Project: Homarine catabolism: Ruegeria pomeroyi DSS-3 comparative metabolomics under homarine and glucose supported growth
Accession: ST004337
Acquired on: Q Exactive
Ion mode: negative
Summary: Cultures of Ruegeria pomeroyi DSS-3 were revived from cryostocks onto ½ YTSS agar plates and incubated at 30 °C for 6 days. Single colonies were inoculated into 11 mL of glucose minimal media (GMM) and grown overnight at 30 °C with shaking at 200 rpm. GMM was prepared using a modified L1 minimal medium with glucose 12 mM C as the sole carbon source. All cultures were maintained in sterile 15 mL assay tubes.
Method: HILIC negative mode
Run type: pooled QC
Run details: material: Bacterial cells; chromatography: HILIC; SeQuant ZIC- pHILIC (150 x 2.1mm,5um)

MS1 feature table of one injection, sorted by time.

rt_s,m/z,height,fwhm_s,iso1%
865,73.0282,1.7e5,12,-
865,96.0079,1.0e5,7,-
867,115.0752,2.7e5,14,-
868,138.9365,2.3e5,12,-
868,91.0209,1.3e5,25,-
868,134.9150,1.2e5,8,-
868,210.0590,1.1e5,7,-
869,61.0358,2.0e5,4,-
869,248.9731,9.4e4,7,-
871,409.0008,1.3e5,6,-
871,226.0540,9.6e4,12,-
873,252.9146,1.7e5,4,-
873,270.9254,1.5e5,4,-
873,108.0190,1.2e5,7,-
873,90.0085,1.2e5,7,-
873,152.0456,7.7e4,33,-
873,336.8464,7.2e4,8,-
873,336.8596,5.2e4,12,-
873,107.0239,1.9e5,6,-
873,149.0459,1.2e5,6,-
873,133.0131,1.1e5,6,-
873,238.8786,8.5e4,12,-
873,165.0773,6.1e4,9,-
873,102.0548,5.9e4,9,-
873,112.0392,4.4e4,29,-
873,238.8911,4.3e4,8,-
874,210.9077,5.0e4,13,-
874,203.0932,4.9e4,7,-
875,237.1243,9.3e4,19,-
876,176.9318,1.2e5,28,-
876,96.9836,4.5e4,68,-
878,158.9336,4.7e4,24,-
878,252.9212,3.0e4,20,-
878,173.0460,7.9e4,13,-
878,158.0462,5.1e4,25,-
878,159.0303,3.9e4,7,-
878,157.0112,3.1e4,11,-
879,84.0191,7.9e4,6,-
879,183.0669,5.4e4,21,-
879,146.0543,5.0e4,19,-
879,205.0726,4.2e4,17,-
879,237.0893,3.7e4,6,-
879,169.0510,3.3e4,22,-
880,84.9894,3.9e4,11,-
881,194.9301,5.7e4,24,-
883,242.9041,5.2e4,34,-
883,164.0650,3.7e4,21,-
883,192.9096,3.5e4,12,-
883,180.0771,3.5e4,27,-
884,104.0241,4.0e4,20,-
884,147.0300,3.7e4,29,-
884,129.0181,3.3e4,11,-
884,76.0027,3.1e4,14,-
884,154.0612,3.0e4,27,-
884,199.0619,3.0e4,18,-
885,61.0169,7.8e4,10,-
886,234.9228,4.8e4,38,-
886,282.8970,3.1e4,13,-
887,133.0508,2.5e5,18,-
887,166.0534,1.2e5,223,-
887,119.0239,8.1e4,21,-
887,216.0886,7.3e4,30,-
887,133.0590,7.2e4,15,-
887,166.0613,6.3e4,26,-
887,173.0083,6.1e4,10,-
887,204.0886,5.0e4,29,-
887,232.9242,4.2e4,12,-
887,188.0571,4.2e4,24,-
887,158.0350,3.4e4,13,-
887,158.0544,3.0e4,23,-
888,189.0400,4.9e4,10,-
888,276.8797,3.0e4,27,-
890,98.0347,6.1e4,16,-
890,76.9868,5.3e4,19,-
890,107.0367,4.0e4,16,-
890,174.9539,3.8e4,157,-
890,151.0503,3.5e4,28,-
890,137.0457,3.4e4,24,-
890,78.9656,3.3e4,36,-
891,120.0555,2.7e5,8,12
891,138.0662,1.3e5,33,-
891,146.0714,1.1e5,25,-
891,177.0774,1.1e5,26,-
891,160.0507,9.3e4,13,-
891,161.0459,9.1e4,20,-
891,173.0824,8.9e4,26,-
891,202.0728,8.8e4,16,-
891,133.0396,6.8e4,29,-
891,201.0775,5.8e4,11,-
891,135.0553,5.7e4,30,-
891,135.0665,5.4e4,21,-
891,142.0400,5.2e4,13,-
891,178.0614,4.6e4,15,-
891,255.0999,4.3e4,11,-
891,241.0839,4.0e4,14,-
891,158.0715,3.8e4,21,-
891,176.0458,3.5e4,23,-
891,243.0997,3.3e4,22,-
891,141.0659,3.1e4,19,-
891,84.0272,3.1e4,21,-
